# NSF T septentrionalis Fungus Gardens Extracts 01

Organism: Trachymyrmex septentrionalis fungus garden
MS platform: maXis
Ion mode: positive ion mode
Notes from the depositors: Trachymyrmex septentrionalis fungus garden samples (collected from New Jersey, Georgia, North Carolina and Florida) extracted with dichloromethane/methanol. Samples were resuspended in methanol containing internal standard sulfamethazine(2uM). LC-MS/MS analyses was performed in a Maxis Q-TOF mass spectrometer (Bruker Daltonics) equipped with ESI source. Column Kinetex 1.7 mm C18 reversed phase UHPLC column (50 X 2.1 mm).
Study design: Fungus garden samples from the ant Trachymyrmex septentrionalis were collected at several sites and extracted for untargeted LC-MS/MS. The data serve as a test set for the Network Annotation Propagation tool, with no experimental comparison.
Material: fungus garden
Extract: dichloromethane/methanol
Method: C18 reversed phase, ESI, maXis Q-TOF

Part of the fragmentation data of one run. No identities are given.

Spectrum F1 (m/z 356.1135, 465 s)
175.1095;21.6 / 189.1252;11.5 / 190.1305;10.0 /
207.0852;5.5 / 265.0540;7.8 / 266.0652;30.5 /
267.0636;9.3 / 295.1025;5.1 / 300.0518;70.3 /
301.0542;10.6 / 308.1106;5.3 / 322.1227;33.3 /
323.1261;13.4 / 356.1118;100.0

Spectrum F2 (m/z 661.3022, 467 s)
235.1304;3.0 / 307.2032;16.4 / 362.2657;8.3 /
376.2823;13.3 / 393.2097;3.1 / 446.9014;3.1 /
455.1317;7.0 / 490.2727;3.7 / 563.5023;2.8 /
605.2423;5.7 / 606.2413;4.8 / 657.3669;2.9 /
659.3877;3.9 / 661.3001;100.0

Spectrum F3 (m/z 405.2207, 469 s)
195.0791;4.1 / 205.0950;3.9 / 216.1021;5.2 /
219.1067;4.6 / 220.0888;5.5 / 223.1235;5.9 /
224.1173;4.1 / 249.1276;100.0 / 250.1290;12.8 /
271.1414;5.8 / 278.1082;3.8 / 327.1739;95.9 /
328.1761;19.6 / 334.1674;4.4

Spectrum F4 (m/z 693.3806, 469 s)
184.0724;1.7 / 210.1142;1.5 / 283.2623;3.2 /
292.1278;1.5 / 311.2925;12.4 / 377.3607;1.8 /
379.1555;1.7 / 423.3523;3.2 / 549.4847;3.7 /
550.4844;1.8 / 551.3057;1.5 / 575.4983;1.7 /
640.3331;1.7 / 693.3810;100.0

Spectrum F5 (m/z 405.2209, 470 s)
192.9554;6.5 / 198.1401;5.4 / 208.0856;7.0 /
221.0974;16.2 / 222.1082;5.6 / 234.1045;7.0 /
249.1278;100.0 / 250.1275;33.2 / 327.1739;73.1 /
327.2093;5.7 / 328.1709;22.6 / 329.1753;6.8 /
402.1717;6.0 / 402.2328;6.0

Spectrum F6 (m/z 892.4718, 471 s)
338.2059;16.1 / 371.2309;11.9 / 386.2619;12.4 /
398.2306;17.8 / 458.2520;23.0 / 547.3375;30.7 /
548.3277;18.1 / 549.3495;12.2 / 701.3140;10.8 /
767.4479;11.1 / 832.4349;19.4 / 832.4700;17.9 /
833.4615;24.8 / 892.4653;100.0

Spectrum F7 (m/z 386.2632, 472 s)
201.1641;6.7 / 203.1449;23.2 / 205.0824;6.1 /
219.1752;61.3 / 220.1731;10.1 / 265.1363;8.6 /
275.1124;6.7 / 286.2081;8.6 / 303.1541;10.9 /
326.2502;6.9 / 368.2538;6.5 / 370.0835;7.1 /
384.3659;8.9 / 386.2617;100.0

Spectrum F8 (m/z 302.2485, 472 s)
183.1178;31.1 / 187.1500;28.3 / 192.1718;18.8 /
217.1537;11.0 / 220.9100;12.0 / 225.1292;11.9 /
225.1784;20.4 / 233.2241;11.0 / 243.1738;100.0 /
245.1943;10.7 / 257.2421;25.6 / 267.2149;12.0 /
283.1634;15.3 / 287.2374;13.4

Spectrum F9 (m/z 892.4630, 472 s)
398.2379;12.4 / 458.2461;9.9 / 461.2477;10.8 /
491.2213;10.0 / 518.2933;9.6 / 559.1788;10.4 /
559.5133;10.2 / 582.4055;11.1 / 592.3656;15.7 /
609.2661;10.0 / 805.3932;10.6 / 827.9182;10.9 /
832.4467;19.0 / 892.4547;100.0

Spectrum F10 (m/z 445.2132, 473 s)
183.0624;7.5 / 197.0251;8.4 / 197.1308;6.5 /
219.1458;7.2 / 248.1051;7.8 / 260.1392;10.7 /
326.0755;6.7 / 327.1935;9.3 / 344.2031;7.6 /
374.3113;6.9 / 386.2654;7.2 / 427.2034;8.0 /
428.4243;100.0 / 429.4272;17.4

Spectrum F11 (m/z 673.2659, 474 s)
198.1395;4.6 / 198.1619;5.3 / 331.2188;4.7 /
343.2156;5.5 / 353.2166;4.8 / 366.2209;5.1 /
385.1549;4.5 / 397.3462;9.7 / 525.3005;5.3 /
575.5178;10.7 / 635.2617;4.3 / 670.5339;8.6 /
671.4523;4.9 / 673.2660;100.0

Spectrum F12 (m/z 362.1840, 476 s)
185.0122;24.8 / 207.0789;17.6 / 234.1140;16.2 /
257.1188;40.1 / 268.3023;17.7 / 285.1001;41.2 /
286.1061;33.7 / 298.1569;31.7 / 303.1121;91.0 /
312.1386;28.8 / 321.1469;22.0 / 331.0739;18.4 /
360.3672;39.6 / 362.1886;100.0
